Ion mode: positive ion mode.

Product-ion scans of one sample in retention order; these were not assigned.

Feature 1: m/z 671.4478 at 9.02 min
107.0851 40
135.0376 55
137.1259 41
159.1351 38
186.1288 51
221.0415 45
235.1781 41
270.1106 53
282.2153 55
309.2711 123
368.1926 40
409.7803 55
489.3090 40
503.3396 45
599.3091 41
601.7360 75
653.8494 43
668.4370 71
668.9769 45
669.4398 48
669.4748 101
671.4498 999

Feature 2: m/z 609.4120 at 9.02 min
85.0649 76
137.1043 120
149.0659 82
210.0348 89
233.1662 130
262.2699 79
303.1700 85
307.2608 104
313.1922 82
325.2118 92
331.2351 85
355.2686 85
447.3084 104
504.3154 79
511.3557 168
591.5155 98
593.4701 92
606.3707 108
606.9091 79
607.4206 262
607.8881 92
609.4169 999

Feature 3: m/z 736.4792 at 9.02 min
117.0917 206
153.0939 116
178.1196 96
215.1432 93
301.2059 102
309.1256 107
309.2795 212
323.2548 145
341.1199 90
343.2180 90
380.2489 90
544.2227 93
581.3083 96
590.3301 90
671.4473 128
700.4696 90
717.4844 145
733.2962 119
733.3572 110
733.4845 125
734.4890 215
736.4852 999

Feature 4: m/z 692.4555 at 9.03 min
81.0296 126
87.0327 101
163.1446 97
166.1306 129
195.1316 126
293.1971 122
307.2638 216
309.2758 395
353.2957 129
360.1187 104
360.2960 93
407.2408 115
433.2998 97
437.2175 97
571.9808 101
573.5887 97
663.4771 111
689.4826 248
689.5188 187
689.9623 122
690.4777 198
692.4645 999

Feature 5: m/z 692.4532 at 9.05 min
184.0709 228
190.9022 208
201.1301 181
227.2176 221
236.1389 241
279.2361 275
281.0977 188
309.2849 369
351.1750 208
405.2249 208
413.2812 181
495.3738 201
526.3239 181
537.3056 235
634.0831 194
649.4789 188
681.4523 228
689.3436 188
689.9764 362
690.4807 261
690.9326 215
692.4620 999

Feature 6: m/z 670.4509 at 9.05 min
108.0854 168
121.0885 141
132.9915 168
213.1823 185
263.2337 261
265.2526 217
277.1553 130
309.2874 185
341.2436 157
361.2087 179
386.9735 136
387.7809 179
408.3759 125
529.0317 206
604.2551 152
666.6981 141
666.7847 223
667.4310 179
667.5304 125
667.9638 130
668.4717 179
670.4528 999

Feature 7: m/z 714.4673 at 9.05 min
81.0295 100
127.0266 85
137.1351 85
190.0028 92
195.1454 121
209.1138 92
211.0977 85
307.2631 174
323.2581 156
333.2783 89
388.8857 92
487.8348 114
489.2830 89
598.4198 100
677.9805 107
693.4710 103
710.5403 107
711.5142 124
711.5798 114
711.8248 256
712.5035 238
714.4735 999

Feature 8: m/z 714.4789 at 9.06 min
115.1107 255
117.0918 212
133.0924 201
214.1535 244
244.1729 158
297.9602 126
309.2780 237
323.2567 172
415.3607 115
429.2538 119
447.3605 111
460.3195 133
487.3320 122
550.7980 119
563.3696 122
655.8376 119
711.4705 284
711.5218 277
711.5806 155
711.9901 223
712.4702 151
714.4693 999

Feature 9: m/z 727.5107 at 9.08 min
175.1342 94
211.1118 103
216.0998 94
233.1686 106
311.3083 101
323.2642 148
330.2374 82
339.0139 98
363.9418 101
538.1315 80
712.6194 98
723.9897 230
724.4823 431
724.5480 127
724.7762 91
724.9761 166
725.0945 101
725.4282 91
725.5063 178
725.5599 94
726.0016 129
727.5119 999

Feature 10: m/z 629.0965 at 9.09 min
89.0587 133
108.0865 74
115.0762 76
135.1162 76
155.1488 84
173.0773 111
186.1216 108
190.8983 111
215.1448 116
233.1748 71
273.1747 123
291.2115 79
309.2769 150
390.9101 84
596.4908 79
626.0436 106
626.4292 268
626.8745 76
627.2975 96
627.3503 76
627.4235 566
629.0938 999

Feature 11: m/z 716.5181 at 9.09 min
89.0608 110
99.0764 75
108.0848 75
175.1322 88
177.1209 81
185.1359 134
243.1784 169
310.2295 75
319.2865 70
323.2542 70
360.2171 79
474.4596 83
565.3676 77
700.4760 107
710.0844 83
712.9841 79
713.4695 79
713.5420 151
713.7886 92
713.9677 72
714.4746 999
714.9694 773

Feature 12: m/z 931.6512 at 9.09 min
213.1277 107
215.1281 59
265.0719 70
284.2726 59
302.8352 92
323.2484 66
365.0164 59
525.2398 75
561.3041 112
634.5945 64
680.2402 68
696.9296 66
723.5013 77
846.0641 64
849.5353 72
898.2462 75
902.9252 79
903.6018 72
919.5050 66
929.5820 75
929.6749 182
931.6429 999

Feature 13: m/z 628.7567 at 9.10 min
117.0928 79
133.0929 159
135.1369 89
162.9085 82
174.1125 75
190.9001 232
195.8208 77
208.9128 123
215.1423 132
244.1577 68
273.1803 68
302.7091 70
352.2508 77
544.0699 77
613.4900 68
623.2583 70
623.4620 82
625.4355 148
626.0593 77
626.4155 100
626.9257 154
628.7617 999

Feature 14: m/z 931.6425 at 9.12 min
273.2018 66
290.2321 47
373.3069 44
544.2543 50
676.8446 50
710.6004 52
738.7723 49
795.5590 52
815.0518 54
848.0495 47
851.8649 49
880.6383 46
896.5249 47
925.9361 52
927.6715 66
928.6017 54
928.6661 87
929.1342 129
929.6019 65
929.6610 95
929.9106 52
931.6451 999

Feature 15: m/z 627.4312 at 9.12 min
124.0802 49
167.0146 54
175.1381 63
243.9400 70
247.9346 83
267.8460 71
307.9502 50
309.9745 49
310.3178 56
332.9708 50
395.3750 52
414.9969 87
495.3251 59
540.9792 71
541.0173 61
542.0158 137
559.0200 68
561.2358 66
622.0234 49
624.0335 999
625.0397 162
625.5378 56

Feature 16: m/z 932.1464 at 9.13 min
129.0737 62
222.0909 51
267.1396 51
456.8251 58
651.4100 58
718.7994 52
770.4381 49
845.5452 63
847.5486 109
848.0916 87
851.4926 51
882.5405 63
922.4918 58
927.5964 63
928.6154 120
928.6990 74
929.1031 93
929.6716 131
929.9648 63
930.0963 66
930.6284 242
932.1498 999

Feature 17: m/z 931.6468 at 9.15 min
133.0977 52
163.1477 56
245.2108 48
279.2387 56
292.1175 46
309.2738 63
375.2021 48
429.2432 45
677.4542 45
682.7993 45
719.4907 45
733.9349 46
844.0607 66
847.5245 126
927.6414 83
928.5576 60
928.6206 83
929.1365 59
929.6493 96
929.6968 77
930.0967 66
931.6464 999

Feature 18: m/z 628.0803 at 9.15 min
117.1012 143
146.0970 162
189.9626 105
216.0218 105
217.0781 124
223.0914 228
233.1751 128
243.9555 109
326.3053 105
334.9566 114
429.0351 152
447.2958 147
517.1124 119
612.0611 143
616.9526 157
623.0074 119
625.0259 471
625.4285 114
625.9313 109
626.0323 176
626.4111 247
628.0858 999

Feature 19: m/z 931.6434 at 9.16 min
159.1155 45
237.1033 44
265.1362 47
309.2707 52
323.2560 56
442.1982 47
846.0485 57
846.5602 56
848.0630 69
848.5667 49
849.0224 53
849.5692 61
900.8895 48
924.0057 53
927.5856 108
928.1417 55
928.6618 65
929.1579 69
929.6109 125
929.6816 86
929.9907 52
931.6442 999

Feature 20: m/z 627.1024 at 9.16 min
190.8986 60
244.1634 54
245.9373 57
247.9216 49
287.9475 37
288.9058 36
309.2838 35
330.9549 39
358.8166 45
381.2459 34
415.9878 42
478.9890 46
542.0099 108
560.0095 43
587.2418 37
621.7746 52
623.0392 229
624.0355 999
624.7625 55
625.0352 134
625.3486 34
625.4585 53

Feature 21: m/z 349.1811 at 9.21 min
85.0985 47
160.9107 47
203.1849 44
237.1656 32
261.1291 30
267.1566 55
303.0397 32
346.9812 42
347.1781 32
347.2678 68
349.1852 999

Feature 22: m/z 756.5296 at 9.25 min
185.1178 209
272.1801 203
291.1269 209
302.1956 233
305.2080 186
307.2588 203
337.9112 197
587.3964 186
641.4345 305
705.4412 192
711.3964 239
723.6442 203
737.5183 197
744.1480 251
752.5093 209
753.0312 443
753.4798 209
753.5825 437
753.7540 203
754.0403 347
754.5541 257
756.5292 999

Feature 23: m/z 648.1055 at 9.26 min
90.9767 605
98.9857 605
101.0577 789
133.0847 657
153.1177 947
155.0668 683
173.1226 683
175.1199 631
182.1243 631
193.1629 631
214.1331 605
243.1554 815
251.1279 789
425.2129 999
450.2075 736
546.3478 815
582.3832 631
613.2259 841
629.5699 683
644.9830 710
645.9485 920

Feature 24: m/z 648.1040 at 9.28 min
81.0323 53
177.0893 56
186.1219 55
205.0834 62
215.1461 70
233.1405 56
235.1869 80
267.1107 53
291.1553 55
303.0774 63
305.8741 56
311.2971 58
325.2900 58
371.7383 56
431.2667 53
588.7198 55
616.4523 65
629.5789 60
645.0787 72
645.4238 75
645.4826 86
648.1053 999

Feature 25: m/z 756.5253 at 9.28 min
132.9808 65
153.1312 58
165.0500 69
173.0874 65
234.1941 86
248.2436 58
307.2654 83
313.8275 74
359.4350 88
383.2278 62
411.3486 74
420.2679 83
457.3201 62
702.0099 76
748.5089 65
753.2712 60
753.5184 252
753.8113 81
754.0386 62
754.2754 132
754.5919 67
756.5247 999

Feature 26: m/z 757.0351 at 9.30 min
108.0901 156
121.0995 129
233.1689 230
238.0531 120
301.1286 147
309.2975 175
321.2435 115
490.3005 147
499.2618 120
540.3937 221
551.3555 138
600.4199 133
634.3317 133
741.5073 189
753.2589 170
753.5643 272
753.7499 161
754.4839 138
754.5543 156
754.9789 156
755.4902 336
757.0300 999

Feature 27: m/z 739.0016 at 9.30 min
175.1335 189
222.1215 104
239.2386 107
247.8305 179
307.1460 101
310.2961 91
311.2947 143
341.1978 94
443.2596 104
451.3527 91
512.3417 114
591.3494 91
601.4055 120
629.4340 94
673.4896 104
684.7095 104
694.9714 130
704.4160 94
734.7951 107
735.5312 140
737.4895 999
738.9999 677

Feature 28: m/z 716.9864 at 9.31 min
161.1240 84
175.1319 151
183.0549 94
199.1249 87
206.1432 111
211.0895 94
225.1498 148
278.9327 84
309.2802 121
311.3053 101
321.1263 94
386.1460 87
406.3039 94
439.3657 90
545.3940 94
575.4632 97
644.7507 97
713.8353 111
714.0067 171
714.9646 117
715.1968 231
715.4769 999

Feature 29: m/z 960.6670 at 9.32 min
151.0749 67
173.0783 67
175.1319 70
194.1426 67
397.2702 65
797.3720 65
814.5368 80
841.1913 70
866.0975 67
873.6153 77
874.5704 65
877.0729 97
915.1041 72
956.7473 72
956.9032 80
957.6592 175
958.0004 127
958.1658 75
958.2024 80
958.3688 70
958.5679 147
960.6575 999

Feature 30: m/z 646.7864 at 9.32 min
91.0585 400
117.0901 999
121.1002 542
185.1259 571
249.0630 371
284.2677 400
291.0820 357
305.1530 400
319.1996 400
323.1551 357
323.8992 471
479.3450 571
516.3577 428
563.3913 414
629.5380 428
630.4471 442
643.5679 471
643.8401 471
643.9545 442
644.0040 585
644.3277 671
644.5035 400

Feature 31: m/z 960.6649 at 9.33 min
117.0916 97
147.0008 63
253.1272 71
331.2175 84
662.4579 63
738.5120 63
874.5626 97
879.0885 80
901.5502 67
932.2182 61
956.7025 80
957.1107 69
957.3648 100
957.6463 117
957.7130 82
958.0059 158
958.3113 87
958.6318 104
958.6906 100
959.0026 106
959.1418 149
960.6553 999

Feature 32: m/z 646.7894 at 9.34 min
81.0278 480
97.1017 461
117.0967 442
152.0810 500
176.1383 538
181.0841 634
233.1807 442
236.0707 596
247.8459 730
248.1603 634
319.1039 461
336.2120 423
363.2809 538
375.1625 442
438.2916 538
487.3297 461
522.8896 615
546.3581 538
596.8478 596
643.4638 423
643.5864 423
644.4431 999

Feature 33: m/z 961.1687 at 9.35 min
175.1391 89
209.0929 74
253.8489 85
377.8102 63
446.2397 70
448.3252 63
487.1816 63
756.3015 63
797.0324 80
804.0112 66
835.5861 72
956.6522 110
957.2217 70
957.7065 66
957.9929 63
958.1769 157
958.2544 72
958.7009 133
959.1298 87
959.1859 209
959.6245 193
961.1628 999

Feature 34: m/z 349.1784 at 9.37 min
143.0876 625
146.0583 937
156.0899 718
173.0826 750
183.0297 625
251.1305 562
267.1145 531
329.2739 718
333.1665 905
347.1631 999

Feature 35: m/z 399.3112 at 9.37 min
94.9442 71
113.0694 68
115.9626 164
137.0481 93
174.1105 54
184.8788 68
195.1062 68
208.9644 68
211.0924 62
233.0778 71
241.1093 59
249.1426 71
283.1188 68
290.9862 62
331.1876 62
363.7733 68
386.9998 59
397.1758 65
397.2260 56
397.2958 93
397.3848 87
399.3080 999

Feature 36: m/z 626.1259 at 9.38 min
117.0897 24
182.9697 22
245.9352 29
247.9364 27
289.9421 33
331.9533 31
477.9897 32
540.0053 36
541.0057 57
622.0296 139
623.0318 999
624.0348 215

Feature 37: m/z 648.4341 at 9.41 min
117.0905 117
175.1337 31
186.1190 55
227.1226 31
247.8316 48
262.2472 37
312.2107 60
319.0769 54
341.0585 29
360.1318 29
364.2391 33
419.2407 34
452.7682 36
553.3560 44
617.8260 31
628.3179 45
634.6196 40
635.6051 33
643.8678 39
645.3951 40
645.5098 37
648.4381 999

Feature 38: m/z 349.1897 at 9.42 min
89.0618 46
232.8869 32
272.1682 38
281.1364 40
282.8802 40
293.1347 34
347.1656 34
349.1852 999

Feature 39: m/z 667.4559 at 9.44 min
117.0898 122
176.1461 87
237.2592 70
264.2704 100
325.2140 85
351.2188 70
363.9176 83
370.9113 70
485.3228 70
499.2954 78
554.8660 70
563.0878 73
581.7289 75
599.7039 95
612.4517 87
615.9197 85
660.7264 102
664.2354 85
664.4556 204
665.5744 124
665.9534 294
667.4570 999

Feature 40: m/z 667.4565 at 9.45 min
99.0812 106
137.1064 79
157.1190 54
278.9237 68
309.1404 56
311.2989 70
324.8744 68
389.2584 56
552.3320 60
560.3455 54
627.3800 56
641.4412 54
648.4592 56
664.4512 99
664.5048 93
664.9094 58
664.9681 93
665.4318 77
665.4917 66
665.5703 64
665.9554 228
667.4517 999

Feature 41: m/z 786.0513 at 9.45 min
105.0763 139
200.1007 154
214.1344 164
268.8165 129
299.0638 129
301.1708 129
313.2596 174
317.1995 129
383.1867 129
385.1827 149
621.1884 154
722.7076 169
757.5064 139
782.0416 234
782.2923 159
782.5342 353
783.0863 169
783.5270 214
783.5790 204
784.1821 154
784.5364 154
786.0510 999

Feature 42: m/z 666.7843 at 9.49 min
176.1440 423
186.1217 999
240.1753 508
251.1900 440
266.8435 559
323.2650 508
332.1276 423
351.2270 796
383.1730 440
421.9496 660
440.1715 593
479.3074 491
506.2939 440
513.0223 440
526.3539 474
551.3248 660
552.3331 677
603.4119 440
660.8030 474
661.0833 542
663.4639 644
664.4556 423

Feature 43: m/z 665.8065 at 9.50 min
115.9612 281
175.1297 292
198.9404 337
207.0780 303
247.8332 517
264.2711 270
283.2823 314
305.8839 326
328.0782 550
433.3007 281
495.2415 270
495.2754 618
497.3751 258
561.7509 370
576.3825 303
607.3829 415
611.7114 393
635.9376 258
648.6226 314
660.4521 326
661.4502 270
663.4581 999

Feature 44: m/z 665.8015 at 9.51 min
99.0773 259
139.0744 557
154.0473 384
157.1433 240
166.1248 307
169.0464 259
267.1801 893
273.1856 471
327.0703 355
343.7526 288
350.2654 259
390.9638 288
438.2976 375
544.8423 250
588.3080 355
615.1819 442
646.4509 279
662.2708 394
663.1027 250
663.2320 317
663.4534 999
663.9868 288

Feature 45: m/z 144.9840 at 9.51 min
121.9652 999
123.9575 58
131.9568 121

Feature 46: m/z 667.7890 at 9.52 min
132.9904 35
235.1711 36
247.8287 53
273.1874 36
284.8120 44
289.9495 49
322.2491 38
337.1546 41
389.2531 76
425.7591 45
447.2802 36
496.3307 51
516.3545 36
545.0117 38
660.4803 40
665.2665 40
665.4164 41
665.4610 105
665.5704 54
665.9340 45
666.1993 140
667.7913 999

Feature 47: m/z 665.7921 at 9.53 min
157.1227 586
158.1075 586
197.1173 586
204.1608 651
231.1590 565
244.1678 999
247.8301 565
273.1809 717
325.2188 738
343.7304 738
356.2482 586
424.4149 565
430.2196 717
431.1522 608
439.8076 782
508.4490 651
524.2195 782
554.3645 651
603.3238 760
639.1909 717
663.3225 673
663.4532 695

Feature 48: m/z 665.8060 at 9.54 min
87.0438 774
115.0740 649
116.0747 948
117.0723 874
175.1342 899
186.1235 849
213.0524 824
244.1632 799
272.1712 999
289.1148 974
306.2128 974
384.1384 824
389.2460 948
458.8129 749
460.3716 624
640.0679 974
647.6320 699
653.3991 724
658.4679 899
663.2135 849
663.4578 924
663.8851 649

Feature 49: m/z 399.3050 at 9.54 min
80.9493 71
115.9688 111
117.9526 48
126.1583 43
203.0418 56
209.1149 56
211.1750 58
234.0003 53
235.0880 58
252.1680 48
298.8586 78
311.0565 78
329.1693 61
332.9394 43
347.9998 68
355.2160 61
356.0031 56
364.3727 51
385.0098 58
397.2901 99
397.3377 104
399.3068 999

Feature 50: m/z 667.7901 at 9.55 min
99.0813 50
108.0895 29
115.0772 22
175.1219 23
247.8338 42
267.1722 56
273.1894 46
282.8199 25
302.1999 25
331.2288 36
380.2466 31
389.2458 27
621.1232 29
664.4636 36
664.9229 25
665.4402 36
665.4866 33
665.8019 35
665.9568 58
666.1934 70
666.2349 42
667.7889 999

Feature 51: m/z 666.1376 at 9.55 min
158.1192 447
162.9057 432
174.0696 567
216.0083 492
247.8222 522
249.1697 462
267.1251 462
421.2506 447
437.7225 447
495.2905 537
507.3568 626
518.8210 462
525.3848 447
526.3577 731
550.3001 552
607.3989 537
633.9472 626
639.1917 492
655.9476 462
662.0104 492
664.1069 999
664.4698 656

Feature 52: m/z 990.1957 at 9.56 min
335.2048 81
351.1786 102
467.2979 81
559.3315 81
653.1288 98
659.5240 85
663.2294 112
738.9927 88
819.2164 91
822.8651 102
827.0775 118
854.8527 85
893.6346 91
914.6176 88
973.9059 95
985.6561 108
986.1124 115
987.1461 91
987.7014 125
988.1386 135
988.6678 179
990.1855 999

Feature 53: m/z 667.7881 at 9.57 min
137.0598 37
175.1336 88
186.1257 85
233.1801 40
264.2713 37
266.8362 34
267.1765 70
286.1899 33
286.8621 32
329.1973 52
363.9210 41
648.0858 35
664.2655 35
664.6620 63
665.1395 32
665.4557 35
665.8050 41
665.9567 100
666.1415 85
666.1946 53
666.2599 36
667.7896 999

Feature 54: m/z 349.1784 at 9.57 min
106.0554 47
113.0583 29
167.0985 36
184.9619 48
215.0205 31
218.9504 50
251.0913 50
294.1755 28
297.2472 31
311.2605 45
332.1418 66
333.1982 43
347.1665 54
349.1810 999

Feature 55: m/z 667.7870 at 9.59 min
117.0926 37
153.0011 43
154.0591 23
175.1356 28
200.1270 27
238.1228 25
238.1446 22
247.8309 75
267.1753 26
268.1804 23
305.8662 26
369.2694 23
566.5468 26
608.3821 22
662.8656 23
664.4160 23
664.5020 30
665.4482 45
665.6474 25
665.9410 36
666.2255 36
667.7881 999

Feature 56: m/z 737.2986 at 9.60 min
125.0981 102
137.1081 87
173.0736 93
181.0802 78
235.1641 115
295.2334 84
396.9391 105
397.1077 96
408.7475 90
457.2560 93
512.6713 127
552.0747 87
569.3801 999
570.3808 388
571.3814 270
712.9658 84
729.4977 93
733.5339 136
734.5216 115
735.4676 121
735.5128 90
735.5873 143

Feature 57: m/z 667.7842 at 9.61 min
108.0929 33
137.1124 29
175.1364 25
232.1140 24
233.1672 26
247.1570 24
248.1666 47
267.1764 24
278.9206 25
279.1946 26
305.8746 29
350.9019 28
504.6129 24
621.4177 29
651.0156 38
664.4310 24
664.9568 44
665.4216 32
665.5671 29
665.9628 69
666.1993 76
667.7864 999

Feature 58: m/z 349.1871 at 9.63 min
98.9803 51
134.9565 28
151.1019 41
153.9759 41
194.9622 63
199.1307 37
220.0826 28
231.0572 58
289.0938 53
292.9869 35
322.2004 30
331.2005 41
347.1766 164
347.3346 30
349.1866 999

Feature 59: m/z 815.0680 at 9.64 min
122.9828 156
263.1217 177
279.1216 190
298.9078 224
328.2166 163
351.2115 163
426.1153 163
469.1995 177
482.1568 224
551.3847 238
570.7133 197
650.4377 163
667.4589 204
729.5082 245
736.5944 238
738.5010 170
750.5250 183
795.5380 183
811.5963 347
811.7590 245
813.0142 190
815.0654 999

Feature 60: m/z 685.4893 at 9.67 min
101.0604 467
109.0686 532
157.1202 532
186.1243 999
188.9033 435
215.1498 451
253.1027 451
256.1546 403
314.7148 532
342.2216 451
353.2047 532
365.1820 435
371.2397 419
407.2391 419
417.2122 467
438.3000 902
584.2401 403
606.8643 419
632.4582 532
646.6349 419
648.0834 628
661.7782 532

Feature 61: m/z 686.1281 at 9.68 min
117.0923 344
137.1105 241
171.0034 233
247.8272 336
266.1771 301
273.1805 327
274.1894 301
311.1924 267
317.1886 267
343.8933 233
380.2498 370
386.9885 241
410.2606 319
438.3104 258
492.7625 241
554.3882 258
584.0602 310
661.4446 293
679.8076 258
684.3750 267
684.4658 801
686.1331 999

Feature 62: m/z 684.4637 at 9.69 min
80.9484 648
181.0552 421
228.8135 631
247.1578 508
251.0896 421
254.9907 771
319.2307 754
331.2044 596
343.8880 456
409.2721 543
576.9906 421
643.0296 438
671.4814 508
676.2457 526
680.9705 473
681.2438 841
681.4559 543
681.9604 648
682.1201 596
682.5929 543
682.9526 438
684.4565 999

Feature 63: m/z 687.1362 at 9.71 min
115.0730 49
117.0912 50
137.1087 23
175.1309 24
186.1268 25
195.8009 23
215.1494 34
233.1808 24
331.2284 27
447.2868 28
472.9730 25
505.3478 32
554.8715 30
629.0745 25
639.5889 25
683.9964 39
684.4561 88
684.9727 80
685.1482 30
685.4458 124
685.5146 50
687.1349 999
